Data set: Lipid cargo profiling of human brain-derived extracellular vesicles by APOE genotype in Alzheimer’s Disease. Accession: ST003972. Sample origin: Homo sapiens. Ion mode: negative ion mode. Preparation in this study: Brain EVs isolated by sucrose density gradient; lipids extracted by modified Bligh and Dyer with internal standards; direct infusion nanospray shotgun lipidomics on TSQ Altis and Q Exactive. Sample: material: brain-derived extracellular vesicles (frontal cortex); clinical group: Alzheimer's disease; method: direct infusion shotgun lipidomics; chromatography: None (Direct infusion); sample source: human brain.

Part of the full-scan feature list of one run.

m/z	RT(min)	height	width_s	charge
916.522	2.03	5.7e4	5	-
870.551	2.03	5.5e4	4	-
896.566	2.03	5.3e4	5	-
677.493	2.03	5.3e4	10	-
595.890	2.03	5.2e4	14	-
714.303	2.03	5.2e4	9	-
891.607	2.03	5.2e4	6	-
717.528	2.03	5.1e4	25	-
608.358	2.03	5.0e4	4	-
630.208	2.03	4.8e4	7	-
652.384	2.03	4.7e4	8	-
781.538	2.03	4.7e4	8	-
664.348	2.03	4.7e4	3	-
655.564	2.03	4.6e4	11	-
910.940	2.03	4.5e4	19	-
890.671	2.08	2.7e4	2	-
660.543	2.08	4.4e4	7	-
558.314	2.08	3.1e4	2	-
752.851	2.10	2.8e4	8	-
778.540	2.11	5.1e4	6	-
860.657	2.11	3.3e4	6	-
692.944	2.11	3.0e4	5	-
752.501	2.11	2.9e4	9	-
892.932	2.12	5.6e4	17	-
818.549	2.12	5.0e4	4	-
843.633	2.12	4.3e4	16	-
880.611	2.12	4.1e4	4	-
657.580	2.12	4.1e4	4	-
821.858	2.12	4.0e4	6	-
709.442	2.12	3.7e4	7	-
896.494	2.12	3.6e4	5	-
811.569	2.12	3.6e4	6	-
794.568	2.12	3.0e4	7	-
872.641	2.12	2.9e4	8	-
939.838	2.12	2.7e4	6	-
627.533	2.13	3.5e4	16	-
576.955	2.14	4.1e4	3	-
594.882	2.14	4.1e4	5	-
606.379	2.14	3.5e4	5	-
692.379	2.14	2.8e4	4	-
698.472	2.15	3.1e4	4	-
654.364	2.15	3.3e4	6	-
559.954	2.16	6.2e4	5	-
581.373	2.16	6.0e4	6	-
792.939	2.16	5.9e4	4	-
642.947	2.16	5.9e4	2	-
934.944	2.16	5.7e4	6	-
592.950	2.16	5.2e4	12	-
659.948	2.16	4.6e4	9	-
676.950	2.16	4.0e4	4	-
710.953	2.16	3.8e4	10	-
768.959	2.16	3.5e4	7	-
914.586	2.16	2.8e4	3	-
724.530	2.18	2.4e4	8	-
841.540	2.19	2.2e4	2	-
765.554	2.22	2.6e4	5	-
723.499	2.22	8.2e4	2	-
771.519	2.22	8.1e4	3	-
723.481	2.22	7.9e4	2	-
904.951	2.22	7.7e4	5	-
809.517	2.22	7.7e4	6	-
856.499	2.22	7.7e4	2	-
859.534	2.22	7.5e4	4	-
850.525	2.22	7.4e4	3	1
620.358	2.22	7.0e4	4	-
873.680	2.22	6.9e4	6	-
810.947	2.22	6.7e4	6	-
744.520	2.22	6.5e4	5	-
560.592	2.22	6.5e4	7	-
853.581	2.22	6.5e4	2	-
821.519	2.22	6.5e4	3	-
868.953	2.22	6.4e4	7	-
751.531	2.22	6.3e4	2	-
668.380	2.22	6.2e4	3	-
742.498	2.22	6.2e4	7	-
580.364	2.22	6.1e4	7	-
608.321	2.22	6.1e4	4	-
648.354	2.22	5.9e4	2	-
875.614	2.22	5.9e4	2	-
581.329	2.22	5.7e4	7	-
726.948	2.22	5.6e4	7	-
787.857	2.22	5.6e4	4	-
936.844	2.22	5.5e4	16	-
968.946	2.22	5.5e4	15	-
585.436	2.22	5.4e4	7	-
826.560	2.22	5.4e4	3	-
660.956	2.22	5.4e4	4	-
557.322	2.22	5.3e4	5	-
565.335	2.22	5.3e4	7	-
654.364	2.22	5.2e4	3	-
562.589	2.22	5.2e4	5	-
622.373	2.22	5.0e4	7	-
558.595	2.22	5.0e4	3	-
886.511	2.22	5.0e4	11	-
896.567	2.22	4.9e4	12	-
876.590	2.22	4.9e4	7	-
558.315	2.22	4.9e4	5	-
870.624	2.22	4.8e4	10	-
634.337	2.22	4.7e4	7	-
851.640	2.22	4.6e4	10	-
582.380	2.22	4.5e4	7	-
818.550	2.22	4.4e4	3	-
798.566	2.22	4.4e4	10	-
769.573	2.22	4.4e4	6	-
880.611	2.22	4.3e4	8	-
781.538	2.22	4.2e4	6	-
830.554	2.22	4.1e4	12	-
677.493	2.22	4.1e4	9	-
765.528	2.22	4.0e4	6	-
729.565	2.23	3.1e4	9	-
576.955	2.24	3.7e4	5	-
660.543	2.24	3.0e4	9	-
674.368	2.24	2.6e4	4	-
794.951	2.24	2.5e4	8	-
722.514	2.24	2.5e4	10	-
790.538	2.26	4.9e4	5	-
876.653	2.26	4.6e4	6	-
854.504	2.26	4.4e4	11	1
659.948	2.26	4.3e4	4	-
939.839	2.26	2.6e4	7	-
682.575	2.26	2.5e4	7	-
698.605	2.27	3.4e4	7	-
752.501	2.28	3.0e4	5	-
954.844	2.28	2.7e4	16	-
841.538	2.29	2.4e4	4	-
974.791	2.29	2.9e4	7	-
813.513	2.29	2.9e4	6	-
638.369	2.29	2.8e4	9	-
872.567	2.29	2.7e4	8	-
856.645	2.29	2.5e4	6	-
698.472	2.30	3.1e4	5	-
642.947	2.30	2.9e4	7	-
741.474	2.30	2.8e4	8	-
703.507	2.30	2.7e4	3	-
558.594	2.30	2.6e4	5	-
805.504	2.30	2.4e4	6	-
736.488	2.31	2.2e4	6	-
826.560	2.35	4.4e4	9	-
594.882	2.35	3.7e4	4	-
788.584	2.35	2.9e4	6	-
727.530	2.35	2.9e4	9	-
805.544	2.35	2.8e4	3	-
828.539	2.35	2.8e4	9	-
827.521	2.35	2.4e4	10	-
559.954	2.36	3.4e4	15	-
807.538	2.36	2.8e4	5	-
630.208	2.36	2.6e4	6	-
608.322	2.36	2.5e4	8	-
874.840	2.36	2.4e4	9	-
664.348	2.36	2.4e4	4	-
698.974	2.36	2.3e4	3	-
565.334	2.37	2.7e4	6	-
886.655	2.37	2.5e4	3	-
872.640	2.37	2.1e4	5	-
878.669	2.39	2.3e4	10	-
830.555	2.39	2.3e4	6	-
765.553	2.41	3.0e4	4	-
659.948	2.41	2.9e4	8	-
769.572	2.41	2.9e4	4	-
677.493	2.41	2.7e4	4	-
729.565	2.41	2.5e4	3	-
830.520	2.41	2.4e4	5	-
880.611	2.41	2.3e4	4	-
783.538	2.41	2.2e4	6	-
890.671	2.42	3.3e4	4	-
855.506	2.42	2.4e4	4	-
657.580	2.42	2.1e4	5	-
711.627	2.42	2.1e4	4	-
592.950	2.42	4.1e4	10	-
729.018	2.42	2.2e4	4	-
595.389	2.44	6.5e4	13	-
642.947	2.44	5.3e4	3	-
692.944	2.44	4.6e4	10	-
676.950	2.44	3.3e4	10	-
576.955	2.44	3.1e4	6	-
694.958	2.44	3.0e4	2	-
660.543	2.44	2.8e4	8	-
768.958	2.44	2.4e4	7	-
870.624	2.44	2.3e4	5	-
740.483	2.44	2.2e4	6	-
728.527	2.45	2.5e4	4	-
811.569	2.45	2.5e4	8	-
692.379	2.45	2.1e4	5	-
578.276	2.46	2.0e4	6	-
779.522	2.47	2.1e4	4	-
975.837	2.47	2.0e4	3	-
653.493	2.47	1.8e4	3	-
904.654	2.49	7.1e4	4	-
694.476	2.49	2.3e4	8	-
752.501	2.49	2.2e4	9	-
752.851	2.51	3.1e4	13	-
867.597	2.53	6.6e4	18	-
558.595	2.53	3.4e4	8	-
870.625	2.53	3.2e4	4	-
780.518	2.54	4.1e4	14	-
841.537	2.54	4.0e4	5	-
807.538	2.54	3.3e4	9	-
910.556	2.56	8.1e4	6	-
594.380	2.56	8.0e4	3	-
804.541	2.56	7.9e4	5	1
708.439	2.56	7.6e4	10	-
808.528	2.56	7.2e4	4	-
809.517	2.56	6.4e4	18	-
784.512	2.56	6.3e4	3	-
808.512	2.56	6.2e4	6	-
976.932	2.56	5.9e4	5	-
850.525	2.56	5.8e4	4	-
723.498	2.56	5.7e4	6	-
949.530	2.56	5.6e4	8	-
866.520	2.56	5.6e4	6	-
868.536	2.56	5.3e4	6	-
856.500	2.56	5.3e4	5	-
595.890	2.56	5.3e4	4	-
751.530	2.56	5.2e4	4	-
580.364	2.56	5.1e4	7	-
760.551	2.56	5.1e4	6	-
715.508	2.56	5.0e4	15	-
700.989	2.56	4.9e4	13	2
698.974	2.56	4.9e4	3	-
622.373	2.56	4.8e4	5	-
778.540	2.56	4.8e4	12	-
901.547	2.56	4.7e4	10	1
634.337	2.56	4.7e4	9	-
896.494	2.56	4.5e4	8	-
828.578	2.56	4.5e4	11	-
728.515	2.56	4.4e4	7	-
900.527	2.56	4.4e4	15	-
648.353	2.56	4.3e4	8	-
558.315	2.56	4.3e4	12	-
668.379	2.56	4.2e4	14	-
557.322	2.56	4.1e4	9	-
805.504	2.56	4.1e4	5	-
914.586	2.56	4.0e4	7	-
606.379	2.56	3.8e4	18	-
740.013	2.56	3.8e4	12	-
788.584	2.56	3.8e4	5	-
870.551	2.56	3.7e4	9	-
954.844	2.56	3.6e4	23	-
914.505	2.56	3.6e4	11	-
827.494	2.56	3.6e4	5	-
863.614	2.56	3.6e4	8	-
830.555	2.56	3.4e4	12	-
674.368	2.56	3.4e4	4	-
871.951	2.56	3.3e4	5	-
818.491	2.56	3.2e4	12	-
601.499	2.56	8.1e4	18	-
874.610	2.56	8.1e4	14	1
749.535	2.56	8.0e4	5	-
680.512	2.56	7.8e4	18	-
738.504	2.56	7.7e4	15	-
798.553	2.56	7.6e4	18	-
728.563	2.56	7.5e4	8	-
626.529	2.56	7.3e4	10	-
837.584	2.56	6.1e4	15	1
823.533	2.56	5.9e4	5	-
697.611	2.56	5.7e4	7	-
943.805	2.56	5.6e4	9	-
654.561	2.56	5.3e4	9	-
743.488	2.56	5.2e4	8	-
742.499	2.56	5.1e4	6	-
748.502	2.56	5.0e4	8	-
703.522	2.56	4.9e4	6	-
859.534	2.56	4.3e4	5	-
846.623	2.56	4.3e4	8	-
872.531	2.56	4.1e4	8	-
859.629	2.56	4.0e4	10	-
724.530	2.56	3.6e4	4	-
881.520	2.56	3.5e4	8	-
939.838	2.56	2.9e4	16	-
821.632	2.57	5.4e4	6	-
727.493	2.57	4.9e4	7	-
726.482	2.57	4.5e4	18	-
717.528	2.57	4.3e4	8	-
638.369	2.57	3.5e4	9	-
794.952	2.57	3.4e4	5	-
866.661	2.57	3.4e4	13	-
868.609	2.57	3.2e4	8	-
818.630	2.57	3.0e4	4	-
656.577	2.60	6.0e4	12	-
858.626	2.61	6.0e4	18	-
741.473	2.61	2.8e4	6	-
846.506	2.61	2.6e4	6	-
655.564	2.61	2.5e4	7	-
710.624	2.62	5.8e4	8	-
853.510	2.62	5.6e4	9	-
886.655	2.62	3.5e4	8	-
703.507	2.62	3.2e4	7	-
832.609	2.62	3.0e4	5	-
644.559	2.62	2.7e4	3	-
570.466	2.62	2.6e4	7	-
692.944	2.62	2.3e4	6	-
715.005	2.63	6.7e4	3	-
582.381	2.63	4.7e4	3	-
830.520	2.63	4.5e4	10	-
701.998	2.63	4.3e4	4	-
851.565	2.63	3.6e4	12	-
891.609	2.63	3.5e4	3	-
581.874	2.63	3.5e4	18	-
765.553	2.63	3.3e4	9	-
971.946	2.63	3.1e4	8	-
768.958	2.63	3.1e4	7	-
752.502	2.63	2.7e4	3	-
763.514	2.65	3.3e4	4	-
736.990	2.67	2.0e4	5	-
939.838	2.70	3.4e4	5	-
794.952	2.70	3.2e4	4	-
575.482	2.72	4.1e4	34	-
657.580	2.72	3.8e4	13	-
698.605	2.72	3.3e4	15	-
778.539	2.73	4.1e4	8	-
914.505	2.73	4.0e4	10	-
558.595	2.73	3.7e4	16	-
910.941	2.73	3.2e4	32	-
809.533	2.73	2.6e4	5	-
798.531	2.74	7.3e4	4	-
800.510	2.74	6.5e4	8	-
937.943	2.74	4.0e4	8	-
896.493	2.74	4.0e4	7	-
654.364	2.74	3.5e4	7	-
624.352	2.74	3.5e4	3	-
724.530	2.74	2.7e4	6	-
930.637	2.75	8.1e4	11	1
573.486	2.75	7.9e4	6	-
874.610	2.75	7.8e4	8	-
850.637	2.75	7.7e4	9	1
769.518	2.75	7.6e4	4	-
626.529	2.75	7.4e4	5	-
973.786	2.75	7.3e4	7	1
858.626	2.75	7.3e4	12	1
756.519	2.75	7.2e4	3	-
826.517	2.75	7.2e4	7	-
700.502	2.75	7.2e4	6	-
849.663	2.75	7.1e4	4	-
898.510	2.75	7.0e4	6	1
782.534	2.75	6.9e4	5	-
826.491	2.75	6.8e4	6	-
668.577	2.75	6.8e4	13	-
807.552	2.75	6.7e4	6	-
656.577	2.75	6.7e4	13	-
875.679	2.75	6.6e4	4	-
890.604	2.75	6.5e4	8	-
727.493	2.75	6.3e4	4	-
809.517	2.75	6.1e4	8	-
821.632	2.75	6.1e4	12	-
868.536	2.75	5.9e4	4	-
754.577	2.75	5.8e4	4	-
795.520	2.75	5.7e4	4	-
812.583	2.75	5.6e4	8	-
556.305	2.75	5.6e4	8	-
771.519	2.75	5.5e4	6	-
631.489	2.75	5.5e4	11	-
878.667	2.75	5.3e4	10	-
780.517	2.75	5.1e4	9	-
870.551	2.75	5.0e4	8	-
744.520	2.75	5.0e4	4	-
728.527	2.75	4.8e4	9	-
808.512	2.75	4.8e4	8	-
670.593	2.75	4.8e4	5	-
751.530	2.75	4.8e4	7	-
606.379	2.75	4.7e4	8	-
585.435	2.75	4.7e4	12	-
830.554	2.75	4.7e4	5	-
821.537	2.75	4.6e4	11	-
723.498	2.75	4.4e4	12	-
587.319	2.75	4.4e4	10	-
658.240	2.75	4.4e4	7	-
677.493	2.75	4.3e4	25	-
881.521	2.75	4.2e4	12	-
830.630	2.75	4.1e4	10	-
944.807	2.75	4.1e4	3	-
722.514	2.75	4.1e4	5	-
588.332	2.75	3.9e4	10	-
558.314	2.75	3.9e4	5	-
828.541	2.75	3.8e4	4	-
872.532	2.75	3.7e4	3	-
870.625	2.75	3.7e4	14	-
828.579	2.75	3.6e4	8	-
741.473	2.75	3.4e4	4	-
828.506	2.75	3.4e4	5	-
752.501	2.75	3.2e4	3	-
739.510	2.76	8.2e4	6	-
814.526	2.76	7.8e4	7	1
724.990	2.76	7.4e4	6	-
862.610	2.76	7.4e4	6	-
880.499	2.76	7.3e4	7	1
850.560	2.76	6.2e4	8	1
757.504	2.76	6.0e4	8	-
856.499	2.76	6.0e4	6	-
845.539	2.76	5.6e4	6	-
867.597	2.76	5.5e4	10	1
710.624	2.76	5.4e4	13	-
856.537	2.76	5.0e4	9	-
721.505	2.76	4.7e4	7	-
900.527	2.76	4.7e4	10	-
754.517	2.76	4.4e4	14	-
949.532	2.76	4.3e4	9	-
807.503	2.76	4.0e4	9	-
634.337	2.76	3.9e4	7	-
866.520	2.76	3.9e4	6	-
811.569	2.76	3.8e4	9	-
